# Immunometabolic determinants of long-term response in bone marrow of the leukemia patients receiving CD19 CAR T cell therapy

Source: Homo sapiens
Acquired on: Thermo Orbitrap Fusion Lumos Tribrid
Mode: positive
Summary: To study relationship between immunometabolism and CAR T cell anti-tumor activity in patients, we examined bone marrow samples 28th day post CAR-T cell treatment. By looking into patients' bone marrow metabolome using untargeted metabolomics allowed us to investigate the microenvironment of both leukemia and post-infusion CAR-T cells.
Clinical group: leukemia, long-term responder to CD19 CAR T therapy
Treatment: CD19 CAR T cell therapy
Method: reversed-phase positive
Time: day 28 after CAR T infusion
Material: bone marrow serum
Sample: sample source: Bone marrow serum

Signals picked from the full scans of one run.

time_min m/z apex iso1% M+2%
11.43 314.196 1.4e6 - -
11.43 392.228 1.4e6 - -
11.43 635.485 1.4e6 - -
11.43 492.375 1.3e6 - -
11.43 409.220 1.3e6 - -
11.43 474.306 1.3e6 - -
11.43 334.223 1.2e6 - -
11.43 495.258 1.1e6 - -
11.43 390.212 1.1e6 - -
11.43 467.261 1.1e6 - -
11.43 423.199 1.1e6 - -
11.43 814.566 1.1e6 - -
11.43 288.181 1.1e6 - -
11.43 111.080 1.1e6 - -
11.43 400.233 1.0e6 - -
11.43 436.254 1.0e6 - -
11.43 469.241 1.0e6 - -
11.43 332.170 9.5e5 - -
11.43 320.207 9.3e5 - -
11.43 285.095 9.0e5 - -
11.43 847.387 8.8e5 - -
11.43 497.236 8.7e5 - -
11.43 346.186 8.6e5 - -
11.43 253.105 8.6e5 - -
11.43 502.301 8.6e5 - -
11.43 365.157 8.5e5 - -
11.44 546.354 5.8e6 23 -
11.44 828.552 5.1e6 49 -
11.44 390.249 2.9e6 25 -
11.44 589.445 2.7e6 - -
11.44 778.536 2.5e6 62 -
11.44 802.537 2.4e6 - -
11.44 613.445 2.3e6 - -
11.44 518.322 2.3e6 - -
11.44 561.413 2.2e6 - -
11.44 518.339 2.1e6 - -
11.44 402.249 2.0e6 - -
11.44 439.231 1.9e6 - -
11.44 418.244 1.7e6 - -
11.44 766.536 1.6e6 - -
